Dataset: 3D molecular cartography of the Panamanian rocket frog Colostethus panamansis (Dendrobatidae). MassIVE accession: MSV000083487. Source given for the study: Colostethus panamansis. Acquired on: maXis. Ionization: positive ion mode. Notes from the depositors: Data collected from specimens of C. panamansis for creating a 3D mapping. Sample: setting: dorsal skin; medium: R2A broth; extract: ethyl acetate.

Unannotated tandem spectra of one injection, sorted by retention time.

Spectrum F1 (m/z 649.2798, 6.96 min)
145.0661 999
163.0795 535
127.0547 313
325.1509 207
97.0423 134
109.0390 85
289.1253 77
622.1154 74
290.1287 70
333.0982 70
99.0628 65
164.0934 58
201.1574 50
380.8643 49
393.1406 48
385.1223 47
230.1501 44
145.0108 43
348.1199 41

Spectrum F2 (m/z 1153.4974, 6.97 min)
325.1523 999
487.2288 228
326.1588 165
163.0800 113
649.2957 110
145.0647 105
488.2338 85
348.1111 74
327.1607 49

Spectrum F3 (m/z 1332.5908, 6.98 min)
325.1559 999
348.1106 195
487.2294 135
163.0761 92
326.1517 91
145.0698 77
811.3651 57
451.2018 52
181.0928 46

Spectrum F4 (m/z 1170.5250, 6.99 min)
325.1541 999
163.0792 336
487.2249 195
145.0671 193
326.1542 130
488.2312 57
289.1275 49
348.1151 42

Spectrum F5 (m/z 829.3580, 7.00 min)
145.0674 999
163.0800 760
325.1558 481
127.0532 204
326.1539 103
164.0843 88
348.1119 84
289.1302 81
599.2699 78
327.1741 75
392.0834 72
825.2233 68
386.0817 59
426.9893 58
553.1063 57
504.2511 55
252.9977 54
362.1473 54
144.9796 54
656.7378 52
425.1441 50
315.0545 50
165.0916 49
642.9257 49
733.1506 49
487.2342 48
348.1734 47
355.9337 47
448.1084 47
678.3771 47

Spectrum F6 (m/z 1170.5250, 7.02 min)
325.1531 999
163.0807 341
145.0670 207
487.2271 155
326.1527 136
289.1252 109
348.1155 100
649.3040 65
327.1540 43
650.3100 40

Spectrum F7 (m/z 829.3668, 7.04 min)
163.0789 999
145.0663 851
325.1533 567
177.1523 245
127.0581 146
739.9662 103
164.0833 102
348.1273 102
203.0572 94
326.1514 86
504.0497 80
307.1536 77
622.0944 73
181.0566 70
506.7672 70
384.2464 70
599.7296 69
366.9628 67
371.0927 67
300.1311 65
488.2384 65
559.0004 62
445.1234 60
146.0693 59
384.1960 59
169.0793 57
289.1287 55
629.9606 54
599.2814 52
484.0647 51
623.1671 51
685.0681 51

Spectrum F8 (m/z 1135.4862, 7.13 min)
325.1530 999
163.0805 353
145.0668 262
326.1593 102
487.2240 100
289.1281 86
164.0858 43

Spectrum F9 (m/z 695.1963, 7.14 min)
348.1151 999
622.1083 714
136.0775 670
623.1010 245
349.1116 176
136.1561 110
233.9283 97
97.0386 92
277.1257 88
268.1561 80
366.1048 77
629.5813 76
137.0743 67
252.1582 65
219.0357 64
507.9158 64
481.0955 59
541.0711 57
158.0528 55
484.0673 55
371.1108 54
288.2362 53
350.1267 52
558.1259 52
349.0244 51

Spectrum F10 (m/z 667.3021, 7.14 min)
622.1095 999
145.0681 351
623.1073 156
325.1458 148
163.0792 145
136.0825 96
211.0900 71
540.0730 71
127.0581 63
527.2212 60
137.0824 50
146.0719 49
396.0200 48
397.2002 46
570.3379 46
370.0991 43
417.1522 41
621.9793 41
249.0144 40
647.3328 40

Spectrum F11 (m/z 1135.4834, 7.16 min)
325.1531 999
163.0790 480
145.0667 320
487.2317 124
326.1568 104
289.1271 95
164.0843 48
488.2254 48
348.1185 42

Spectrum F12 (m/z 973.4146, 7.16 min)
325.1526 999
163.0797 861
145.0677 525
289.1266 119
146.0731 102
127.0543 99
348.1191 88
326.1609 86
271.1178 63
136.0749 55
327.1651 51
